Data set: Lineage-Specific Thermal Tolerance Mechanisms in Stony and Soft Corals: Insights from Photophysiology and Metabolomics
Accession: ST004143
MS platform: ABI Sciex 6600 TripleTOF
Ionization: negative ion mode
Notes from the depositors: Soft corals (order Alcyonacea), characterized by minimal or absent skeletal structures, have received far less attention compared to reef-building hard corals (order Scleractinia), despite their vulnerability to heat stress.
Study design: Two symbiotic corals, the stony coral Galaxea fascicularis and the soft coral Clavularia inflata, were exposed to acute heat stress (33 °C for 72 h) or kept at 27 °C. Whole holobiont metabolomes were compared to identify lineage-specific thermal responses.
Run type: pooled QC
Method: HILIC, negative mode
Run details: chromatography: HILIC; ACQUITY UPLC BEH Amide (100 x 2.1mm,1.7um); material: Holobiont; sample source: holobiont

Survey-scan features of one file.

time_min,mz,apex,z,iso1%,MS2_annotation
3.13,673.488,1.6e5,1,42,
3.13,1063.722,6.4e4,1,54,
3.13,544.348,5.0e4,1,30,
3.13,1049.674,4.6e4,1,40,
3.14,554.344,2.0e6,1,30,
3.15,566.377,2.7e5,1,33,
3.15,246.042,8.5e4,1,11,C9H12NO5S-
3.15,168.065,7.9e4,1,10,
3.15,202.052,7.1e4,1,9,
3.15,1035.692,5.4e4,1,59,
3.16,480.306,5.6e5,1,26,
3.16,975.480,6.6e4,1,55,
3.17,939.504,9.8e4,1,61,
3.18,1021.712,1.8e5,1,56,
3.18,478.289,7.1e4,1,29,
3.18,516.318,6.7e4,1,27,
3.18,526.344,4.5e4,-,-,
3.19,540.364,4.9e6,1,29,
3.19,682.373,9.5e4,1,49,
3.19,543.351,9.1e4,-,-,
3.21,466.327,1.4e6,1,25,
3.21,947.675,9.1e4,1,55,
3.21,264.053,7.6e4,1,12,
3.22,464.311,2.7e5,1,26,
3.25,202.026,4.6e4,-,-,
3.26,438.296,6.3e5,1,26,
3.37,245.077,2.7e5,1,11,C9H13N2O6-
3.37,155.001,6.5e4,1,5,C3H7O5S-
3.42,151.025,1.2e5,1,9,
3.44,673.340,1.6e5,1,37,
3.44,736.337,8.9e4,1,42,
3.44,709.317,5.0e4,1,38,
3.45,733.361,2.0e5,1,44,
3.45,229.081,5.7e4,1,13,
3.46,243.043,5.6e4,1,12,C9H11N2O4S-
3.50,201.025,2.3e5,-,-,
3.62,776.503,6.9e4,1,45,
3.65,189.039,7.5e4,1,8,C7H9O6-
3.68,572.293,5.6e4,1,31,
3.71,647.311,5.6e4,1,35,
3.72,217.002,1.5e5,-,-,
3.74,229.129,7.7e4,1,13,
3.80,231.060,7.7e4,1,11,
3.82,226.074,1.0e5,1,12,
3.83,152.038,2.1e5,1,6,
3.83,524.294,1.1e5,1,28,
3.83,256.084,5.2e4,1,16,
3.86,628.361,4.5e4,1,36,
3.89,599.315,1.2e5,1,31,
4.08,248.972,5.3e5,1,3,
4.22,284.171,4.9e4,1,15,
4.32,218.102,5.0e4,1,13,
4.34,130.087,4.0e5,1,7,
4.36,176.092,1.6e5,1,9,
4.36,878.560,9.9e4,1,43,
4.36,761.482,7.7e4,1,42,
4.36,527.324,5.8e4,1,25,
4.36,644.402,5.1e4,1,30,
4.36,995.637,5.1e4,1,47,
4.36,293.169,4.6e4,1,16,
4.46,201.025,3.0e5,1,19,
4.46,217.002,2.1e5,1,9,
4.48,359.012,5.1e4,1,25,
4.53,283.128,8.5e4,1,15,
4.68,154.017,1.5e5,1,5,C3H8NO4S-
4.73,268.996,7.8e4,1,9,
4.75,367.103,6.6e4,1,17,
4.87,253.092,7.7e4,1,12,C9H17O8-
4.94,667.134,6.1e4,1,26,
4.99,429.132,4.6e4,1,16,
5.05,675.362,5.3e4,1,37,
5.19,253.091,4.5e4,1,12,
5.30,489.169,5.7e4,1,25,
5.31,244.082,7.5e5,1,11,C10H14NO6-
5.46,156.990,1.6e5,1,5,
5.46,294.901,4.8e4,1,7,
5.47,236.860,7.7e4,1,3,
5.55,587.178,1.3e5,1,27,
5.73,308.097,1.3e5,1,14,C11H18NO9-
5.80,337.075,1.1e5,1,14,
5.81,243.097,1.0e5,1,12,
5.82,295.004,6.1e4,1,10,C8H11N2O6S2-
5.83,317.053,8.9e5,1,10,C9H17O10S-
5.88,341.106,5.2e4,1,15,
5.90,188.937,4.8e4,-,-,
5.91,204.968,5.7e4,-,-,
5.91,270.940,5.6e4,1,5,
5.92,434.943,7.6e4,1,12,
5.92,352.942,6.6e4,1,8,
5.93,368.973,1.2e5,1,7,
5.93,556.936,4.5e4,1,50,
5.94,246.979,2.4e5,1,6,
5.94,450.974,1.4e5,1,10,
5.94,516.945,8.4e4,1,12,
5.94,704.911,6.0e4,1,16,
5.94,622.907,5.3e4,1,18,
5.95,598.947,1.4e5,1,13,
5.95,638.939,6.4e4,-,-,
5.95,99.006,4.8e4,-,-,
5.96,720.942,6.9e4,-,-,
